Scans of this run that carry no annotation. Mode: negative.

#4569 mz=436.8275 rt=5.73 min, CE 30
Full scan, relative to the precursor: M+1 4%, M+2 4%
#1 78.9592,5
#2 201.0717,8
#3 202.0788,100
#4 203.0863,52
#5 320.8405,26
#6 338.8513,13
#7 339.2000,13

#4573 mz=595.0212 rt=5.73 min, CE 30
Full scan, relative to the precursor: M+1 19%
#1 78.9591,11
#2 96.9696,29
#3 158.9254,9
#4 176.9359,100
#5 202.0788,32
#6 203.0858,14
#7 254.9910,21
#8 352.9671,12
#9 398.8179,6

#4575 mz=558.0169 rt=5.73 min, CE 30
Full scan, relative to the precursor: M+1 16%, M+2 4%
#1 78.9591,7
#2 158.9251,17
#3 176.9359,23
#4 201.0709,6
#5 202.0788,100
#6 203.0862,51
#7 254.9914,5

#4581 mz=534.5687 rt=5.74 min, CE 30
#1 78.9592,6
#2 201.0712,7
#3 202.0788,100
#4 203.0864,46
#5 320.8417,6
#6 338.8506,14
#7 436.8094,6

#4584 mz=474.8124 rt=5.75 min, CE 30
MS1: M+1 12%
#1 96.9697,4
#2 201.0717,9
#3 202.0788,100
#4 203.0864,53
#5 278.8591,6
#6 358.8253,23
#7 376.8362,17

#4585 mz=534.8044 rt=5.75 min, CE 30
#1 78.9590,10
#2 201.0719,7
#3 202.0788,100
#4 203.0864,55
#5 320.8395,8
#6 338.8507,18
#7 436.8070,6

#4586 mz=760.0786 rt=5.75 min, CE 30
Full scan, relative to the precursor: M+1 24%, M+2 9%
#1 201.0717,7
#2 202.0788,100
#3 203.0861,55
#4 328.0423,7
#5 540.0530,15

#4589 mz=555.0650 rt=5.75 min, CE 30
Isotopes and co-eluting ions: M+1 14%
#1 78.9592,7
#2 96.9695,9
#3 158.9256,5
#4 176.9363,6
#5 201.0709,6
#6 202.0788,100
#7 203.0862,45
#8 290.9680,8
#9 358.8248,9

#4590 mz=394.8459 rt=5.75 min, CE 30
#1 78.9590,11
#2 158.9255,7
#3 201.0716,8
#4 202.0788,100
#5 203.0864,51
#6 218.9465,23
#7 254.9920,8
#8 278.8589,8
#9 296.8696,93
#10 297.8691,5

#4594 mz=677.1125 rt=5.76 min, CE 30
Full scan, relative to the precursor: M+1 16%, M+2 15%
#1 96.9702,4
#2 201.0704,5
#3 202.0788,100
#4 203.0862,56
#5 290.9683,8

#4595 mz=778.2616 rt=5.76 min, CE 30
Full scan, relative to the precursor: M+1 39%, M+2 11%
#1 87.0087,10
#2 113.0248,4
#3 201.0714,7
#4 202.0788,100
#5 203.0862,49
#6 290.0888,22

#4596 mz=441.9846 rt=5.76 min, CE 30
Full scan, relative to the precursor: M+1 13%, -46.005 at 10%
#1 78.9591,6
#2 201.0708,7
#3 202.0788,100
#4 203.0864,50

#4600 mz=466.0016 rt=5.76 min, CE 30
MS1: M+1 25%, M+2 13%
#1 201.0704,6
#2 202.0788,100
#3 203.0862,48

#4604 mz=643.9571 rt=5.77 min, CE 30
#1 158.9250,5
#2 201.0724,7
#3 202.0788,100
#4 203.0864,52
#5 339.1987,7
#6 346.0564,9
#7 426.0210,28
#8 429.9969,5
#9 448.0055,24
#10 509.9461,15
#11 527.8654,4
#12 527.9586,46
#13 528.9611,7
#14 545.9702,17

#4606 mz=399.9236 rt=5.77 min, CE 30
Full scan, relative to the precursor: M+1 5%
#1 78.9590,19
#2 96.9699,9
#3 153.9918,12
#4 158.9253,64
#5 176.9363,19
#6 201.0704,8
#7 202.0788,100
#8 203.0867,45
#9 238.8909,5
#10 256.9021,5
#11 301.9474,4
#12 319.9594,6

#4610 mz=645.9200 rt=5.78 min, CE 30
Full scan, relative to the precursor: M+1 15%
#1 96.9697,7
#2 201.0719,8
#3 202.0788,100
#4 203.0865,54
#5 467.9763,6
#6 528.9631,5
#7 529.9375,34
#8 547.9435,43
#9 548.9495,5

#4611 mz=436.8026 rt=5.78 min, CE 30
#1 78.9590,20
#2 158.9254,7
#3 201.0705,7
#4 202.0788,100
#5 202.1021,6
#6 203.0862,52
#7 236.9034,8
#8 296.8694,7
#9 320.8406,47
#10 338.8511,21
#11 339.1994,27
#12 418.7928,6
#13 436.8033,19

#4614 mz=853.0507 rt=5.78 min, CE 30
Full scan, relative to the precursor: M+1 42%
#1 134.0477,10
#2 158.9259,15
#3 201.0711,5
#4 202.0788,100
#5 202.1018,7
#6 203.0863,56
#7 328.0468,15
#8 408.0128,13
#9 426.0214,61
#10 427.0247,4

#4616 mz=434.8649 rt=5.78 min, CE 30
#1 78.9590,29
#2 96.9604,5
#3 96.9696,4
#4 198.9188,8
#5 201.0694,5
#6 202.0788,100
#7 203.0857,53
#8 216.9292,11
#9 300.8661,16
#10 318.8686,5
#11 416.8023,6

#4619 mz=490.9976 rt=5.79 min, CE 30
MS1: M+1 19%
#1 201.0702,7
#2 202.0788,100
#3 202.1020,6
#4 203.0862,44
#5 315.9491,4
#6 447.9918,12
#7 466.0051,15

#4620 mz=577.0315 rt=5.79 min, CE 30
#1 78.9589,13
#2 96.9695,17
#3 158.9252,23
#4 176.9358,100
#5 201.0702,4
#6 202.0788,46
#7 203.0861,22
#8 254.9908,22
#9 352.9663,4
#10 399.9949,5
#11 402.9930,10

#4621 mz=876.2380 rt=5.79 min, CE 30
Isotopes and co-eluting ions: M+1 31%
#1 201.0706,5
#2 202.0788,100
#3 202.1018,5
#4 203.0862,48
#5 290.0882,18
#6 426.0227,5
#7 778.2681,9

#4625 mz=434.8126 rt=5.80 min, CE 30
#1 78.9591,25
#2 96.9695,8
#3 201.0714,9
#4 202.0788,100
#5 203.0861,53
#6 216.9284,12
#7 300.8644,9
#8 434.8161,7

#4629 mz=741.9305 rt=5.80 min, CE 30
#1 201.0710,7
#2 202.0788,100
#3 203.0866,53
#4 426.0231,5
#5 448.0126,5
#6 545.9683,6

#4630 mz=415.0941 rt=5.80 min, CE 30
#1 78.9591,25
#2 96.9696,13
#3 154.9754,9
#4 176.9363,12
#5 201.0715,4
#6 202.0788,62
#7 203.0865,32
#8 236.9019,5
#9 280.8490,9
#10 298.8582,100
#11 299.8574,4
#12 316.8693,17
#13 378.7819,4

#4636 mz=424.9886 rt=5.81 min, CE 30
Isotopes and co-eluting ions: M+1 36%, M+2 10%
#1 78.9590,100
#2 96.9695,6
#3 134.0472,79
#4 158.9253,98
#5 176.9357,6
#6 202.0788,13
#7 203.0861,6
#8 272.9572,21
#9 328.0452,25
#10 346.0554,7
#11 408.0110,30

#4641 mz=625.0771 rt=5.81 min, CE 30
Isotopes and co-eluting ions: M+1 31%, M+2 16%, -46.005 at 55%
#1 202.0788,100
#2 203.0864,43
#3 213.0516,7
#4 253.0463,12
#5 271.0589,5

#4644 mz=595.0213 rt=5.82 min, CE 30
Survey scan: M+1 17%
#1 78.9592,14
#2 96.9694,32
#3 111.0201,15
#4 158.9255,21
#5 176.9360,81
#6 202.0553,7
#7 202.0788,100
#8 203.0861,53
#9 254.9911,18
#10 305.0199,13
#11 323.0285,18
#12 352.9674,11
#13 384.9845,18
#14 402.9942,80

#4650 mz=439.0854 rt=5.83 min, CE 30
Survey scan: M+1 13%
#1 78.9592,19
#2 96.9696,100
#3 158.9258,7
#4 176.9364,7
#5 201.0705,5
#6 202.0788,72
#7 203.0867,38

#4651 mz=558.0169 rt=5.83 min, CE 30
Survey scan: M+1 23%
#1 78.9589,15
#2 96.9695,20
#3 158.9251,16
#4 176.9363,23
#5 201.0724,7
#6 202.0551,6
#7 202.0788,100
#8 202.1021,6
#9 203.0862,47
#10 254.9917,8

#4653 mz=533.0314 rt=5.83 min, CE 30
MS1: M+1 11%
#1 78.9591,8
#2 96.9697,100
#3 175.0251,7
#4 202.0788,10
#5 203.0867,5
#6 273.0020,18

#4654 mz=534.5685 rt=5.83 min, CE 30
#1 78.9591,28
#2 96.9696,63
#3 158.9255,9
#4 201.0701,6
#5 202.0551,6
#6 202.0788,100
#7 203.0861,46
#8 225.0528,10
#9 272.9589,5
#10 275.0154,14
#11 338.8486,8
#12 408.0116,14
#13 426.0222,6
#14 451.0157,6

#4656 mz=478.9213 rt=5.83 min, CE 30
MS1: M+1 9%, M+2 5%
#1 78.9590,11
#2 96.9702,5
#3 156.9369,5
#4 201.0711,8
#5 202.0788,100
#6 203.0859,47
#7 339.1981,5
#8 362.9369,5
#9 380.9430,17

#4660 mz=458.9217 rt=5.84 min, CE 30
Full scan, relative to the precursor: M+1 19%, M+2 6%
#1 78.9590,18
#2 96.9625,4
#3 96.9694,22
#4 201.0714,6
#5 202.0552,5
#6 202.0788,100
#7 203.0862,59
#8 236.9038,12
#9 422.9028,8
#10 440.9071,14

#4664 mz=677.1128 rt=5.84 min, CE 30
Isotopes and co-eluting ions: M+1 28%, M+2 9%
#1 78.9589,19
#2 96.9696,5
#3 134.0472,20
#4 158.9256,30
#5 202.0555,5
#6 202.0788,100
#7 203.0864,50
#8 272.9579,12
#9 328.0454,35
#10 346.0558,5
#11 408.0113,43
#12 426.0222,64
#13 510.0426,7

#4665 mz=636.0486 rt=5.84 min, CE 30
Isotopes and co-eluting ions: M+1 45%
#1 78.9592,10
#2 96.9697,41
#3 158.9251,15
#4 176.9361,7
#5 193.0270,5
#6 201.0712,6
#7 202.0788,100
#8 202.1023,6
#9 203.0863,44
#10 232.9531,5
#11 237.0168,9
#12 282.0389,13
#13 380.0143,9

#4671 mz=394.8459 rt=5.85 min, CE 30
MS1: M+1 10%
#1 78.9589,20
#2 96.9695,25
#3 158.9253,17
#4 176.9360,9
#5 201.0708,6
#6 202.0551,5
#7 202.0788,78
#8 203.0863,39
#9 218.9456,5
#10 278.8599,9
#11 296.0383,6
#12 296.8694,100
#13 297.8691,7
#14 376.8395,4

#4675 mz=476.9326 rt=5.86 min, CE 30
#1 78.9592,14
#2 96.9696,17
#3 201.0708,10
#4 202.0551,6
#5 202.0788,100
#6 203.0868,59
#7 258.8860,7
#8 259.0222,17
#9 342.8207,5
#10 360.8323,23
#11 360.9447,7
#12 378.8422,5
#13 440.9145,7

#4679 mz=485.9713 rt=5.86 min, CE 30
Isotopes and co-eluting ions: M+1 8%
#1 78.9592,13
#2 96.9698,12
#3 158.9255,48
#4 176.9357,21
#5 201.0712,7
#6 202.0788,100
#7 203.0860,56
#8 238.8906,6
#9 256.9020,15
#10 257.9581,7
#11 275.9685,6
#12 406.0084,4
#13 467.9808,5

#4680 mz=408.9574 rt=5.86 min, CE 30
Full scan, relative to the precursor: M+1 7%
#1 78.9591,7
#2 96.9696,24
#3 136.9644,43
#4 201.0705,9
#5 202.0554,7
#6 202.0788,100
#7 203.0862,53
#8 372.8564,6

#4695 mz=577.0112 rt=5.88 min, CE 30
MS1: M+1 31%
#1 78.9592,9
#2 96.9698,6
#3 111.0202,12
#4 158.9258,15
#5 176.9363,11
#6 201.0714,5
#7 202.0788,100
#8 202.1021,6
#9 203.0867,38
#10 305.0198,7
#11 384.9836,7
#12 402.9928,22

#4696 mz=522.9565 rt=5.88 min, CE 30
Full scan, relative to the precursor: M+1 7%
#1 78.9592,10
#2 96.9698,6
#3 111.0205,9
#4 158.9259,10
#5 201.0714,9
#6 202.0788,100
#7 202.1022,6
#8 203.0862,52
#9 278.8725,7
#10 312.9498,14
#11 323.0303,11
#12 402.9959,24
#13 424.9747,11
#14 504.9307,14

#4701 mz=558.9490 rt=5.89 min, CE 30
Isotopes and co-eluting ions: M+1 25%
#1 78.9593,10
#2 96.9697,12
#3 201.0715,10
#4 202.0551,7
#5 202.0788,100
#6 203.0865,54
#7 323.0281,5
#8 392.8916,5
#9 444.9492,6
#10 504.9161,26
#11 522.9258,8

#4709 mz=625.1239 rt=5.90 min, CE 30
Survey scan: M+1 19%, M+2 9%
#1 78.9587,4
#2 128.0357,10
#3 143.0467,5
#4 201.0711,6
#5 202.0788,100
#6 202.1019,6
#7 203.0860,52
#8 213.0540,4
#9 248.0706,6
#10 253.0465,4
#11 254.0792,4
#12 272.0899,6
#13 304.0612,9
#14 306.0760,5

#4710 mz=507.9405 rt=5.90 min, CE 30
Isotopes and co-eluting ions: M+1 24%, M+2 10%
#1 201.0708,9
#2 202.0788,100
#3 203.0862,53
#4 260.8625,5
#5 278.8716,29
#6 296.8826,11

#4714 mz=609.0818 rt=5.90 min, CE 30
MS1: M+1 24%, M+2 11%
#1 160.0070,15
#2 165.0669,17
#3 181.0622,8
#4 196.0242,9
#5 202.0788,58
#6 203.0860,27
#7 209.0567,19
#8 225.0519,48
#9 227.0670,11
#10 253.0466,100
#11 254.0499,9
#12 271.0574,35
#13 303.0302,10
#14 305.0454,21

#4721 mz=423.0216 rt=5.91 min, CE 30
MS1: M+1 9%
#1 78.9592,30
#2 158.9254,25
#3 176.9360,62
#4 201.0717,6
#5 202.0788,100
#6 203.0862,43
#7 325.1824,4

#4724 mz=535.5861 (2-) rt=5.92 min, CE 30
#1 128.0353,19
#2 143.0465,20
#3 158.9261,11
#4 202.0788,100
#5 203.0864,54
#6 272.9556,7
#7 371.0518,13
#8 389.0627,8
#9 408.0126,38
#10 426.0218,16
#11 451.0163,15
#12 644.1512,15
#13 718.1184,14
#14 991.2091,9

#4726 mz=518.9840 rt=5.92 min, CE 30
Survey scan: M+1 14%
#1 78.9590,6
#2 158.9255,35
#3 176.9367,9
#4 201.0717,7
#5 202.0552,5
#6 202.0788,100
#7 202.1019,6
#8 203.0865,47
#9 236.9034,5
#10 238.8934,4
#11 256.9025,43

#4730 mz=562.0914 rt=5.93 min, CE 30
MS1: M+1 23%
#1 143.0463,6
#2 180.0775,4
#3 201.0711,6
#4 202.0788,100
#5 203.0864,44
#6 224.0679,10

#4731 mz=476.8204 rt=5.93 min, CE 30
#1 201.0724,8
#2 202.0554,6
#3 202.0788,100
#4 203.0863,53
#5 258.8841,4
#6 360.8319,16

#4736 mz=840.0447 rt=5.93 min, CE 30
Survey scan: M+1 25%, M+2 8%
#1 158.9251,12
#2 202.0788,87
#3 203.0862,41
#4 272.9570,37
#5 290.9683,11
#6 408.0108,100
#7 426.0225,11
#8 484.9629,13
#9 487.9733,11
#10 505.9879,11
#11 522.0431,10
#12 540.0533,19
#13 602.0106,13
#14 620.0200,82

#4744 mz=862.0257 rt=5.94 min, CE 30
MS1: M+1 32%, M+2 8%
#1 201.0709,7
#2 202.0551,6
#3 202.0788,100
#4 203.0865,57
#5 272.9587,8
#6 294.9380,7
#7 408.0102,17
#8 429.9927,59
#9 430.9948,6
#10 448.0049,5
#11 509.9581,24
#12 527.9652,14
#13 623.9913,9
#14 641.9996,47

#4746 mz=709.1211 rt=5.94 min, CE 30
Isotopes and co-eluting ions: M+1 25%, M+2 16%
#1 201.0712,8
#2 202.0788,100
#3 203.0863,49
#4 254.0779,4
#5 272.0898,11
#6 304.0597,4
#7 306.0770,30

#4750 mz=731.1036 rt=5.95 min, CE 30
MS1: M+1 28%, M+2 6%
#1 201.0713,7
#2 202.0552,5
#3 202.0788,100
#4 203.0862,43
#5 236.0662,4
#6 294.0683,13
#7 326.0424,43
#8 328.0580,38
#9 360.0289,11
#10 615.1081,7
#11 633.1210,36
#12 634.1279,7

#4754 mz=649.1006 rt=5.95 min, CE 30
#1 201.0701,7
#2 202.0788,100
#3 203.0861,50
#4 252.0392,13
#5 310.0443,19
#6 342.0157,62
#7 343.9836,4
#8 344.0319,42

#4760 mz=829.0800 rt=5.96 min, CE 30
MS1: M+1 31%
#1 201.0729,7
#2 202.0788,100
#3 202.1017,5
#4 203.0861,48
#5 306.0762,6
#6 326.0425,15
#7 328.0595,7
#8 360.0305,7
#9 633.1276,23
#10 634.1274,6

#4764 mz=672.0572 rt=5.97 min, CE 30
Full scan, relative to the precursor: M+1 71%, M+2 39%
#1 201.0697,8
#2 202.0788,100
#3 203.0864,53
#4 222.9626,4
#5 234.9485,9
#6 235.9518,6
#7 236.9468,23
#8 237.9491,8
#9 238.9464,46
#10 270.9158,12
#11 365.9895,6
#12 366.9920,5
#13 367.9894,14

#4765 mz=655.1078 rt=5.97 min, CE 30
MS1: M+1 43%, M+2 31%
#1 128.0360,5
#2 201.0708,8
#3 202.0788,100
#4 203.0861,51
#5 254.0771,4
#6 272.0897,7
#7 306.0769,9
#8 326.0431,9
#9 328.0588,8

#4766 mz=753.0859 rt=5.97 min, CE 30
#1 201.0715,7
#2 202.0788,100
#3 203.0867,46
#4 272.0904,6
#5 306.0779,15
#6 326.0446,8
#7 328.0587,5
#8 655.1093,11

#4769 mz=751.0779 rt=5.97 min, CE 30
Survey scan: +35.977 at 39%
#1 201.0708,5
#2 202.0788,100
#3 203.0862,54
#4 250.9634,7
#5 506.0479,27
#6 507.0499,5

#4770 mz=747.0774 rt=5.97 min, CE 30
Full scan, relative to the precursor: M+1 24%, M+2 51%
#1 201.0710,4
#2 202.0788,100
#3 203.0860,52
#4 310.0446,6
#5 342.0140,17
#6 344.0316,15
#7 649.0953,5

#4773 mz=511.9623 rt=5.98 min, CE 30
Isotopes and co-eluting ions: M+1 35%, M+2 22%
#1 78.9593,5
#2 202.0788,21
#3 203.0864,11
#4 260.8600,5
#5 278.8716,100
#6 279.8721,6
#7 296.8822,18
#8 358.8977,10
#9 376.9077,15
#10 394.9191,4
#11 511.9635,13

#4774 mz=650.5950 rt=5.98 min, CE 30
#1 201.0709,7
#2 202.0788,100
#3 203.0863,51
#4 232.9546,16
#5 234.9491,7
#6 310.0441,10
#7 326.0425,13
#8 328.0608,7
#9 342.0157,25
#10 343.0186,13
#11 344.0297,21
#12 345.0348,16
#13 346.0299,9
#14 361.9969,8

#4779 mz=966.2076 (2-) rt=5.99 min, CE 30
#1 201.0732,6
#2 202.0788,100
#3 202.1021,6
#4 203.0863,47
#5 254.0768,8
#6 272.0894,25
#7 304.0621,9
#8 306.0762,79
#9 307.0787,7
#10 338.0517,11
#11 611.1439,58
#12 612.1482,5
#13 878.6229,5
#14 1610.3405,6

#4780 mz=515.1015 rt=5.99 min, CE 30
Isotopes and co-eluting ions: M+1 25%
#1 149.0360,5
#2 180.0785,9
#3 201.0718,6
#4 202.0788,100
#5 202.1021,4
#6 203.0862,52
#7 224.0677,33
#8 256.0388,5
#9 258.0572,8

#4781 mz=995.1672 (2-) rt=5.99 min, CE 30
#1 201.0714,10
#2 202.0788,100
#3 203.0867,58
#4 272.0887,21
#5 304.0637,8
#6 306.0765,45
#7 338.0523,5
#8 361.9972,20
#9 362.9959,6
#10 363.9897,7
#11 611.1448,26
#12 667.0659,27
#13 668.0604,25
#14 669.0677,16

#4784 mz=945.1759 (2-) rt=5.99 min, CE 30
#1 201.0712,7
#2 202.0788,100
#3 203.0860,53
#4 232.9534,7
#5 272.0906,15
#6 306.0768,38
#7 307.0819,6
#8 361.9951,19
#9 363.9901,8
#10 611.1462,12
#11 667.0693,18
#12 668.0717,8
#13 669.0654,9
#14 803.7464,5

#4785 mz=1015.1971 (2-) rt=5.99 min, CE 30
#1 201.0718,11
#2 202.0788,100
#3 203.0603,6
#4 203.0864,67
#5 254.0784,6
#6 272.0900,18
#7 304.0600,7
#8 306.0763,67
#9 307.0793,6
#10 338.0491,9
#11 402.9947,24
#12 611.1426,68
#13 612.1526,13
#14 613.1499,6

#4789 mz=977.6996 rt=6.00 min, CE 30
#1 201.0717,8
#2 202.0788,100
#3 202.1019,6
#4 203.0864,52
#5 272.0904,8
#6 304.0605,7
#7 306.0758,18
#8 611.1440,8
#9 633.1245,17
#10 634.1274,5

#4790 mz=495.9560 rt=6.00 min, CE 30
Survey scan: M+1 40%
#1 158.9255,20
#2 201.0721,8
#3 202.0553,7
#4 202.0788,100
#5 202.1020,6
#6 203.0866,54
#7 256.9025,23

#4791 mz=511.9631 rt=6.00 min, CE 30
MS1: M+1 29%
#1 78.9591,5
#2 96.9695,5
#3 201.0704,6
#4 202.0788,100
#5 203.0864,55
#6 260.8610,7
#7 278.8723,32
#8 279.8724,7
#9 280.8704,6
#10 296.8820,7

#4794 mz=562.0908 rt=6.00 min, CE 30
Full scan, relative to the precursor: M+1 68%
#1 78.9587,4
#2 128.0354,4
#3 201.0704,6
#4 202.0788,100
#5 203.0862,45
#6 224.0676,13
#7 253.0464,7

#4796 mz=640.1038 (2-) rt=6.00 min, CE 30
#1 201.0712,10
#2 202.0788,100
#3 202.1016,6
#4 203.0868,48
#5 254.0828,4
#6 306.0769,8

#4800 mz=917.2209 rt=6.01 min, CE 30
#1 201.0710,8
#2 202.0788,100
#3 202.1020,5
#4 203.0862,51
#5 272.0913,4
#6 306.0764,5

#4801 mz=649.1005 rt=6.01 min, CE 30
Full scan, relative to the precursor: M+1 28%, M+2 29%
#1 201.0709,8
#2 202.0788,100
#3 203.0860,46
#4 344.0167,10
#5 346.0316,6

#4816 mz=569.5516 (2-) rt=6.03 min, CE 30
#1 134.0472,21
#2 158.9255,69
#3 202.0788,100
#4 203.0864,56
#5 294.0581,47
#6 328.0451,36
#7 408.0114,39
#8 426.0212,42
#9 505.9883,18
#10 509.9460,23
#11 527.9573,34
#12 615.1046,33
#13 633.1132,36
#14 634.1204,14

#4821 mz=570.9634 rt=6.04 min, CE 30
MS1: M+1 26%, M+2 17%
#1 158.9253,7
#2 202.0788,24
#3 203.0862,15
#4 260.8601,4
#5 278.8718,20
#6 296.8817,7
#7 392.9005,5
#8 509.9470,78
#9 510.9498,12
#10 527.9575,100
#11 528.9590,14
#12 545.9674,10

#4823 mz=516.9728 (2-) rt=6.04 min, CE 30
#1 134.0473,48
#2 158.9255,84
#3 278.8718,30
#4 328.0454,35
#5 340.8271,26
#6 346.0553,22
#7 408.0112,41
#8 426.0218,90
#9 509.9471,91
#10 510.9488,22
#11 527.9577,100
#12 528.9598,23
#13 589.9139,55
#14 607.9241,25

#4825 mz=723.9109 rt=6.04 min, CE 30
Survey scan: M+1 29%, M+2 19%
#1 202.0788,69
#2 203.0862,34
#3 358.8401,4
#4 392.9036,4
#5 509.9470,26
#6 527.9579,100
#7 528.9588,17
#8 545.9684,36
#9 546.9786,7
#10 607.9248,5
#11 625.9375,5

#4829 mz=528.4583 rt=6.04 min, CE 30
#1 78.9590,16
#2 134.0473,5
#3 202.0788,20
#4 203.0861,10
#5 260.8607,11
#6 278.8715,59
#7 279.8723,6
#8 296.8817,9
#9 315.9496,6
#10 374.8923,13
#11 392.9023,9
#12 491.9365,9
#13 509.9468,100
#14 510.9483,28

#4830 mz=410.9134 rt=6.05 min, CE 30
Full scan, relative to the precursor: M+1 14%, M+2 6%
#1 201.0710,8
#2 202.0551,5
#3 202.0788,100
#4 203.0858,52

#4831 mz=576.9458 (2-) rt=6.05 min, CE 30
#1 134.0475,27
#2 158.9252,21
#3 202.0788,100
#4 203.0857,53
#5 211.0016,16
#6 346.0547,53
#7 426.0233,14
#8 529.9567,26
#9 540.8976,30
#10 629.8968,22
#11 709.8593,83
#12 710.8607,32
#13 711.8581,18
#14 727.8740,17

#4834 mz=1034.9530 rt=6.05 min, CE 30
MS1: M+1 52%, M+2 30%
#1 158.9254,7
#2 202.0788,46
#3 203.0859,24
#4 340.8265,17
#5 438.8023,8
#6 454.8575,10
#7 509.9476,8
#8 527.9561,7
#9 552.8358,8
#10 571.9037,20
#11 589.9133,100
#12 590.9166,13
#13 607.9231,16
#14 687.8923,12

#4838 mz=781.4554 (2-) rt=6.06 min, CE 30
#1 158.9252,100
#2 176.9358,18
#3 202.0788,25
#4 408.0105,68
#5 426.0212,51
#6 505.9879,74
#7 709.8602,79
#8 710.8618,24
#9 727.8686,17
#10 789.8260,21
#11 940.9335,39
#12 941.9367,18
#13 958.9459,62
#14 959.9467,29

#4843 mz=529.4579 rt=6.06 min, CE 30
#1 78.9590,33
#2 134.0471,8
#3 202.0788,41
#4 203.0866,19
#5 278.8716,32
#6 279.8727,31
#7 280.8700,33
#8 296.8820,5
#9 375.8951,10
#10 376.8917,6
#11 492.9402,10
#12 493.9329,5
#13 510.9489,100
#14 511.9462,76

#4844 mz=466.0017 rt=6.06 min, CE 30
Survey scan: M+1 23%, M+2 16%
#1 78.9592,12
#2 201.0718,6
#3 202.0788,100
#4 203.0861,50
#5 315.9495,5
#6 447.9918,11
#7 466.0012,18

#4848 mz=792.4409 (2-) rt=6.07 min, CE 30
#1 158.9255,72
#2 202.0788,25
#3 328.0451,44
#4 346.0554,37
#5 408.0111,35
#6 426.0218,100
#7 569.9206,28
#8 811.7980,50
#9 812.7993,22
#10 891.7614,21
#11 1042.8724,40
#12 1060.8822,80
#13 1061.8840,48
#14 1062.8827,35

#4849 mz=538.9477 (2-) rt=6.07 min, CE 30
#1 134.0474,48
#2 201.0719,9
#3 202.0788,100
#4 203.0865,47
#5 211.0019,10
#6 346.0562,13
#7 500.7643,11
#8 651.8736,8
#9 652.8870,7
#10 713.8302,7
#11 731.8422,46
#12 732.8459,16
#13 733.8485,10
#14 963.9225,5

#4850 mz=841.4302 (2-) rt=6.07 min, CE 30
#1 158.9266,24
#2 202.0788,100
#3 203.0864,70
#4 328.0472,17
#5 346.0573,15
#6 408.0144,16
#7 426.0222,52
#8 505.9894,12
#9 569.9258,20
#10 811.8080,16
#11 1042.8811,15
#12 1060.8873,44
#13 1061.8871,20
#14 1062.8879,16

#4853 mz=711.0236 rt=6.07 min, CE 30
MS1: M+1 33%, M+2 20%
#1 202.0788,8
#2 278.8715,12
#3 429.9922,8
#4 480.0181,8
#5 509.9469,57
#6 510.9477,10
#7 523.9622,33
#8 527.9576,97
#9 528.9594,16
#10 541.9731,100
#11 542.9746,17
#12 545.9678,20
#13 553.9729,8
#14 559.9839,38

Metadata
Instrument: Thermo Orbitrap Exploris 120
Preparation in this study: Cells scraped in cold 80% methanol, sonicated, dried under nitrogen, reconstituted; HILIC (BEH Amide) negative-mode Orbitrap Exploris 120, m/z 70-1050, MS2 HCD; pooled QC injected every 10 runs.
Run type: pooled QC
Sample: chromatography: HILIC; ACQUITY UPLC BEH Amide (150 x 2.1 mm, 1.7 μm); material: Tumor cells
Project: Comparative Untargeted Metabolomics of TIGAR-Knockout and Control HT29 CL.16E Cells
